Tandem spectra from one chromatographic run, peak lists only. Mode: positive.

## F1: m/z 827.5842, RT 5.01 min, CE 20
strong (>30%): 89.060 103.075 133.085 147.101 177.111 496.342 497.344
medium (5-30%): 73.029 87.045 87.081 101.097 145.122 191.127 524.373

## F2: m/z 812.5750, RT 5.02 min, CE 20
strong (>30%): 89.060 103.076 133.086 147.101 496.340 497.343
medium (5-30%): 87.045 87.082 177.112 810.605

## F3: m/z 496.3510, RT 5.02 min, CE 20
strong (>30%): 104.107 184.072
medium (5-30%): 185.076
weak (<5%): 86.097 105.111 478.330

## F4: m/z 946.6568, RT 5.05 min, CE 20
strong (>30%): 496.341 497.344
weak (<5%): 89.061 498.343 510.358

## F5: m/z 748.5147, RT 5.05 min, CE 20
strong (>30%): 89.060 103.076 133.086 147.101 191.127
medium (5-30%): 87.044 101.060 129.091 131.106 161.116 177.112 205.142

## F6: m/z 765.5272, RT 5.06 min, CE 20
strong (>30%): 89.060 103.076 133.085 147.100 177.110 191.127
medium (5-30%): 85.065 87.044 101.061 101.096 117.091 159.137 205.143 235.152

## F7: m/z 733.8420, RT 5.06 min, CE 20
strong (>30%): 89.060 103.075 133.085 147.101
medium (5-30%): 73.066 85.065 87.045 87.081 101.060 101.096 115.110 117.090 145.122 161.117 177.111 191.126 205.144

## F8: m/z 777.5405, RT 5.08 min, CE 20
strong (>30%): 89.060 103.075 133.085 147.100
medium (5-30%): 85.065 87.044 87.081 101.060 101.096 117.092 129.090 159.136 161.116 177.113 191.127 205.143 496.340

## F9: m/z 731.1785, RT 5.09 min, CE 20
strong (>30%): 89.060 103.075 133.085 147.101
medium (5-30%): 73.029 85.066 87.044 87.081 101.060 101.096 129.090 145.123 161.115 177.111 191.127 205.143 249.171

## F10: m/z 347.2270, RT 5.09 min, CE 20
strong (>30%): 165.089 347.223

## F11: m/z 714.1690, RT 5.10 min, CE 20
strong (>30%): 89.060 103.076 133.085 147.101
medium (5-30%): 87.044 87.080 129.091 145.122 177.113 191.126 205.141

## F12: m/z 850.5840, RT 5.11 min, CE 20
strong (>30%): 87.045 87.081 89.060 103.076 133.085 147.101 191.129
medium (5-30%): 101.060 101.096 117.090 496.340

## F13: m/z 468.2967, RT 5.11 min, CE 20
strong (>30%): 104.108 184.072 414.300 432.311
medium (5-30%): 339.270 415.305 433.312 450.327 453.349

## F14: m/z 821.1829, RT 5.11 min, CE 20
strong (>30%): 87.081 89.060 103.076 133.085 147.101 524.377
medium (5-30%): 73.029 85.065 87.045 101.060 101.096 115.111 117.090 131.106 145.122 177.111 191.127 496.345 522.360

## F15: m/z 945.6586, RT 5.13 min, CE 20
strong (>30%): 496.340
medium (5-30%): 497.343 498.344
weak (<5%): 945.647

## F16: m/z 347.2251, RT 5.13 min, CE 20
strong (>30%): 165.091

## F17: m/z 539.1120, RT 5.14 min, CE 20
strong (>30%): 539.113
medium (5-30%): 104.107
weak (<5%): 184.072

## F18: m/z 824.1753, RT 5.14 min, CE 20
strong (>30%): 89.060 103.076 133.085 147.101 177.111 496.339 522.355 524.372
medium (5-30%): 87.044 87.081 101.097 129.091 159.139 161.117 191.128 235.154 525.376 824.176

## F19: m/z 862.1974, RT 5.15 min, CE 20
strong (>30%): 87.081 89.060 103.076 133.085 147.100 191.128
medium (5-30%): 117.090 131.107 414.306 496.339

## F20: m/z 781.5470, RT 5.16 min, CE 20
strong (>30%): 89.060 101.097 103.076 133.085 147.100 184.072
medium (5-30%): 87.044 87.081 115.111 117.091 131.107 145.122 177.111 191.127 205.141 235.156 249.170 496.341

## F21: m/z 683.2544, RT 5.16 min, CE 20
strong (>30%): 89.061 103.076 133.086 147.101 663.451 664.460 683.255
medium (5-30%): 177.111 191.127 333.141 529.214

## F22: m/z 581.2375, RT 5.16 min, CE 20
strong (>30%): 295.109 297.125 581.239
medium (5-30%): 155.009 184.073 296.111 341.305 566.327

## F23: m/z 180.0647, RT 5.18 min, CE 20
strong (>30%): 105.034
medium (5-30%): 77.040 106.037

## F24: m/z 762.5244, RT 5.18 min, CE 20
strong (>30%): 89.060 103.076 133.086 147.101 760.580
medium (5-30%): 73.028 73.066 87.044 87.081 101.060 101.098 115.112 117.091 131.107 145.123 159.137 161.117 177.111 184.072 191.126 205.141 759.572

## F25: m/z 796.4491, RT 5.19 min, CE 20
strong (>30%): 89.060 103.076 133.085 496.340 497.345
medium (5-30%): 73.029 73.065 85.064 87.044 87.081 101.096 115.111 117.091 129.090 131.105 143.106 145.120 147.101 159.137 177.112 191.127 205.141 498.345 780.547

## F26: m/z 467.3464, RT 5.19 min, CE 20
strong (>30%): 184.072 414.301 432.312
medium (5-30%): 104.108 339.270 415.304 433.314 450.321 451.324 453.348

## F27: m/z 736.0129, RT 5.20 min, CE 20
strong (>30%): 89.060 103.076 133.085
medium (5-30%): 87.045 87.081 101.060 101.097 117.091 131.106 145.123 147.101 161.116 177.110 191.127 205.144 249.168 301.119 496.340 734.005

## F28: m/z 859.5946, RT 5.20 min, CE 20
strong (>30%): 89.060 103.076 133.086 147.101
medium (5-30%): 73.029 87.044 87.081 101.096 129.090 177.112 191.126 205.141 414.300 432.313 496.339 857.591

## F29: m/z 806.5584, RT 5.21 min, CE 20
strong (>30%): 89.060 103.076 133.085 147.102 184.071 496.343 806.567
medium (5-30%): 73.028 73.065 87.044 87.080 101.096 115.111 117.090 129.090 131.106 145.121 159.138 161.116 177.111 191.127 205.142

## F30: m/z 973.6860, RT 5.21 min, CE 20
strong (>30%): 522.356 524.371
medium (5-30%): 496.343 521.343 523.358 525.376 526.377
weak (<5%): 133.086 347.220 497.344 520.342 973.689

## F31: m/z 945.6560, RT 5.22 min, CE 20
strong (>30%): 496.341
medium (5-30%): 497.344 945.658
weak (<5%): 494.327 498.345

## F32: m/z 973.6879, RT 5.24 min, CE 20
strong (>30%): 522.357 524.372
medium (5-30%): 347.224 496.340 520.343 523.361 525.375 526.379
weak (<5%): 89.060 497.346 521.343 973.686

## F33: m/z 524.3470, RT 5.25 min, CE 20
strong (>30%): 104.107 184.072 522.356
medium (5-30%): 185.076 506.360
weak (<5%): 86.097 105.111 504.344

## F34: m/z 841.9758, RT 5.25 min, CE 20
strong (>30%): 87.080 89.060 101.096 103.076 133.085 147.101 177.110 301.118 524.370
medium (5-30%): 73.065 87.044 101.059 115.111 117.091 129.090 131.107 145.121 161.115 191.126 205.142 235.153 496.340 522.359 839.580

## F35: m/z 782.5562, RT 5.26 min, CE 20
strong (>30%): 89.060 103.076 133.086 147.101 184.073
medium (5-30%): 73.028 73.066 85.066 87.044 87.081 99.080 101.061 101.096 115.112 117.092 129.092 131.106 145.122 159.136 161.117 177.112 191.127 205.145 235.152 249.170 347.225 496.338 780.551

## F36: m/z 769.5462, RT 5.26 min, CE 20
strong (>30%): 89.060 103.076 133.086 147.101
medium (5-30%): 73.065 85.065 87.044 87.080 99.082 101.061 101.096 117.092 129.091 131.106 145.121 159.137 161.117 177.111 191.127 205.145 583.260 767.882 768.043

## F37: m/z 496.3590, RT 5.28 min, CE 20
strong (>30%): 104.108 184.072
medium (5-30%): 185.076 478.331
weak (<5%): 86.097 105.111

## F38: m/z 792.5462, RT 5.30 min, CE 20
strong (>30%): 89.060 103.076 133.085 496.340
medium (5-30%): 73.028 73.065 87.081 101.060 101.096 115.112 117.090 129.090 143.106 145.121 147.100 159.137 177.111 191.128 205.143 497.345 792.553

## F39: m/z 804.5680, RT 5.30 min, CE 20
strong (>30%): 89.060 103.075 133.085 147.101
medium (5-30%): 73.065 87.045 87.080 99.081 101.061 101.097 115.111 117.091 129.092 131.106 143.106 145.122 159.137 161.117 177.111 184.072 191.127 205.142

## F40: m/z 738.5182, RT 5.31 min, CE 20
strong (>30%): 89.060 103.076 133.086 147.101
medium (5-30%): 73.065 85.066 87.044 87.080 101.061 101.096 103.039 115.112 129.090 131.106 145.121 159.135 177.111 191.127 205.143 235.153 301.118 496.342 736.357

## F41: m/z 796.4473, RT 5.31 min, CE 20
strong (>30%): 89.060 133.085 496.340
medium (5-30%): 87.045 87.081 101.060 101.097 103.075 117.091 145.122 147.100 161.115 177.111 184.072 191.128 497.344 498.350 780.549
weak (<5%): 115.111 129.091 131.107 159.138 205.141 235.154 293.197 794.555

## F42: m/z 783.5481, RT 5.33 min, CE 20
strong (>30%): 89.060 103.076 133.085 147.101 184.072
medium (5-30%): 73.029 73.065 85.065 87.045 87.081 101.060 101.096 115.111 117.091 129.092 131.105 145.121 159.137 161.116 177.111 191.127 205.143 347.223 496.341 780.546 781.556

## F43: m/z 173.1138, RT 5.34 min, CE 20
strong (>30%): 95.086

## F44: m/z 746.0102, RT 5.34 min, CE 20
strong (>30%): 89.060 103.076 133.085 147.101 301.118
medium (5-30%): 73.028 73.065 85.065 87.045 87.081 90.063 99.081 101.060 101.097 115.111 117.092 129.091 131.107 145.122 159.136 161.117 177.112 191.126 205.143 221.138 235.155 743.508 743.531

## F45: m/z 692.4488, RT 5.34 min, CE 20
strong (>30%): 89.060 103.076 133.086 147.100 414.302 415.306 432.312 450.322
medium (5-30%): 73.029 73.065 87.044 87.081 101.060 115.111 117.091 129.091 145.121 161.116 177.111 191.127 205.142 243.131 249.168 433.314 451.326 692.453

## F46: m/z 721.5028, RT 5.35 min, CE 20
strong (>30%): 89.060 103.076 133.086 147.101 177.111 191.127
medium (5-30%): 73.029 85.065 87.045 87.081 99.080 101.060 101.097 115.111 117.091 129.090 131.105 143.106 145.122 159.137 161.117 205.143 235.153 249.171

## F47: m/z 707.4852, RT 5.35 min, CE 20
strong (>30%): 89.060 103.075 133.085 147.101
medium (5-30%): 73.029 87.044 87.080 101.060 101.096 115.112 117.091 129.091 145.121 159.137 161.116 177.111 191.126 205.145 235.152 301.116 518.324 707.489

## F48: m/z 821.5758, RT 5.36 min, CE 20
strong (>30%): 89.060 103.075 133.085 147.100 522.354 524.373 583.259
medium (5-30%): 85.065 87.044 87.081 101.061 101.096 117.091 129.091 131.107 143.106 145.122 159.138 177.111 184.071 191.126 205.143 496.341 520.340 525.374 804.552 805.557 821.582

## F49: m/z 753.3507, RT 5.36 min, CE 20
strong (>30%): 89.060 103.076 133.086 147.101 301.119
medium (5-30%): 73.029 73.066 85.066 87.044 87.081 101.060 101.097 115.111 117.091 129.091 145.121 159.137 161.117 177.110 184.073 191.126 205.143 235.153 249.168 302.120 750.692 751.027 753.360

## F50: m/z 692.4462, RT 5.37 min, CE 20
strong (>30%): 89.060 133.085 414.301 432.313 450.322
medium (5-30%): 87.044 101.060 101.096 103.076 117.091 129.090 131.106 147.100 177.112 191.127 243.133 415.304 433.317 451.325 692.448
weak (<5%): 161.117 205.143 235.153 416.309

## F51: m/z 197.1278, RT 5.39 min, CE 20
strong (>30%): 105.035

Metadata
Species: Homo sapiens
MS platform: Bruker Impact II QqTOF
Sample: method: HILIC; SeQuant ZIC-pHILIC Column; Bruker Impact II QqTOF; clinical group: compensated NAFLD-related cirrhosis; material: serum; chromatography: HILIC; SeQuant ZIC-pHILIC Column
Title: Cirrhosis-related metabolomics study
